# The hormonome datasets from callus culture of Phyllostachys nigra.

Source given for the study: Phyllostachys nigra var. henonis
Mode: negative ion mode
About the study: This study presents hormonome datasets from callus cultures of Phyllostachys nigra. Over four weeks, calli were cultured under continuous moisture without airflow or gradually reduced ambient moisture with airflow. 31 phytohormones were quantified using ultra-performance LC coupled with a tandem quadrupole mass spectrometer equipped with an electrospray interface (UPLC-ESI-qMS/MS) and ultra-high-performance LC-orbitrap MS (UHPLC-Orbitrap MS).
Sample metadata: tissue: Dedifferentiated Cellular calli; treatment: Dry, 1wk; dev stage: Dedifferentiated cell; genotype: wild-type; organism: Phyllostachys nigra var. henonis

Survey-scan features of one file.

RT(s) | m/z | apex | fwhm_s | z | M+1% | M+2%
992 | 209.013 | 1.6e3 | 5 | - | - | -
994 | 214.036 | 1.1e3 | 5 | - | - | -
996 | 214.073 | 1.1e3 | 5 | - | - | -
999 | 214.063 | 1.5e3 | 2 | - | - | -
1000 | 209.101 | 1.1e3 | 2 | - | - | -
1000 | 214.153 | 1.6e3 | 11 | - | - | -
1000 | 209.155 | 8.9e2 | 3 | - | - | -
1002 | 209.057 | 1.9e3 | 19 | - | - | -
1003 | 214.036 | 8.9e2 | 3 | - | - | -
1003 | 209.046 | 5.6e3 | 149 | - | - | -
1005 | 208.936 | 6.3e2 | 3 | - | - | -
1005 | 214.153 | 1.8e3 | 3 | - | - | -
1006 | 214.072 | 1.2e3 | 7 | - | - | -
1006 | 209.013 | 1.3e3 | 4 | - | - | -
1008 | 209.101 | 1.0e3 | 4 | - | - | -
1009 | 209.009 | 3.5e3 | 93 | - | - | -
1009 | 214.003 | 2.1e3 | 25 | - | - | -
1010 | 209.014 | 1.2e3 | 3 | - | - | -
1010 | 209.021 | 8.0e2 | 3 | - | - | -
1010 | 214.063 | 9.7e2 | 3 | - | - | -
1012 | 208.936 | 1.1e3 | 5 | - | - | -
1013 | 209.155 | 1.7e3 | 8 | - | - | -
1013 | 214.072 | 1.0e3 | 8 | - | - | -
1014 | 209.021 | 1.0e3 | 3 | - | - | -
1014 | 208.985 | 2.1e3 | 6 | - | - | -
1014 | 214.063 | 9.8e2 | 4 | - | - | -
1016 | 213.952 | 1.0e3 | 2 | - | - | -
1016 | 209.013 | 1.8e3 | 7 | - | - | -
1017 | 208.940 | 3.8e3 | 144 | - | - | -
1018 | 214.036 | 8.6e2 | 5 | - | - | -
1019 | 208.936 | 7.8e2 | 3 | - | - | -
1021 | 330.984 | 1.3e3 | 3 | - | - | -
1021 | 333.183 | 3.3e3 | 9 | - | - | -
1022 | 333.229 | 1.9e3 | 5 | - | - | -
1022 | 331.204 | 1.8e3 | 8 | - | - | -
1023 | 331.071 | 2.2e3 | 4 | - | - | -
1025 | 330.983 | 1.9e3 | 2 | - | - | -
1026 | 333.147 | 3.0e3 | 9 | - | - | -
1027 | 333.208 | 2.3e3 | 6 | - | - | -
1028 | 330.984 | 2.2e3 | 3 | - | - | -
